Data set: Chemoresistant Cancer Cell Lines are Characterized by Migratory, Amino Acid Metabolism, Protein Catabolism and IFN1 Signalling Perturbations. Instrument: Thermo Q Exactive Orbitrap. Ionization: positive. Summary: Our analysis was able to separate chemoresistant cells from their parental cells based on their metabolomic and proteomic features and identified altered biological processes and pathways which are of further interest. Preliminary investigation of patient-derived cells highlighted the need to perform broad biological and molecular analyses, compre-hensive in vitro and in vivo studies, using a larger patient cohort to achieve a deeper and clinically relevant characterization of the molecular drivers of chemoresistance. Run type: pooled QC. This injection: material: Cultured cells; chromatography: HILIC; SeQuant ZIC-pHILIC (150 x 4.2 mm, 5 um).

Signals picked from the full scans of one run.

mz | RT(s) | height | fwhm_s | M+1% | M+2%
132.0655 | 813 | 1.1e6 | 15 | - | -
203.0687 | 813 | 1.0e6 | 6 | - | -
386.1462 | 813 | 8.2e5 | 14 | - | -
383.1158 | 814 | 2.9e6 | 9 | - | -
127.0390 | 814 | 2.0e6 | 15 | - | -
212.1162 | 814 | 1.2e6 | 17 | - | -
174.0333 | 814 | 1.2e6 | 18 | - | -
265.0272 | 814 | 1.1e6 | 15 | - | -
464.3343 | 814 | 9.5e5 | 14 | - | -
454.9993 | 814 | 8.1e5 | 11 | - | -
244.0790 | 814 | 4.0e6 | 18 | - | -
205.0571 | 814 | 3.3e6 | 15 | - | -
204.0868 | 814 | 2.8e6 | 16 | - | -
198.9956 | 814 | 1.4e6 | 17 | - | -
391.1013 | 814 | 1.0e6 | 11 | - | -
258.0650 | 814 | 9.6e5 | 13 | - | -
189.0873 | 814 | 8.9e5 | 10 | - | -
622.9638 | 815 | 2.3e6 | 16 | - | -
146.1652 | 816 | 1.4e6 | 60 | - | -
314.0850 | 816 | 9.8e5 | 13 | - | -
706.9450 | 817 | 9.4e5 | 19 | - | -
560.9632 | 818 | 1.3e6 | 15 | - | -
761.1917 | 818 | 1.3e6 | 14 | - | -
233.1067 | 819 | 5.6e6 | 13 | - | -
354.0770 | 819 | 4.8e6 | 15 | - | -
206.0555 | 819 | 4.7e6 | 32 | - | -
292.1025 | 819 | 3.0e6 | 14 | - | -
460.1554 | 819 | 2.5e6 | 8 | - | -
730.0608 | 819 | 1.1e6 | 9 | - | -
123.0553 | 820 | 5.2e6 | 17 | - | -
348.0697 | 820 | 3.1e6 | 12 | - | -
146.0813 | 820 | 1.3e6 | 9 | - | -
136.0619 | 820 | 1.2e6 | 13 | - | -
205.1181 | 820 | 1.2e6 | 10 | - | -
144.9600 | 820 | 9.5e5 | 6 | - | -
274.0922 | 821 | 3.2e6 | 15 | - | -
708.0796 | 822 | 4.9e6 | 15 | 31 | -
258.0570 | 822 | 4.5e6 | 5 | - | -
86.0962 | 822 | 2.7e6 | 6 | - | -
280.0334 | 822 | 1.1e6 | 5 | - | -
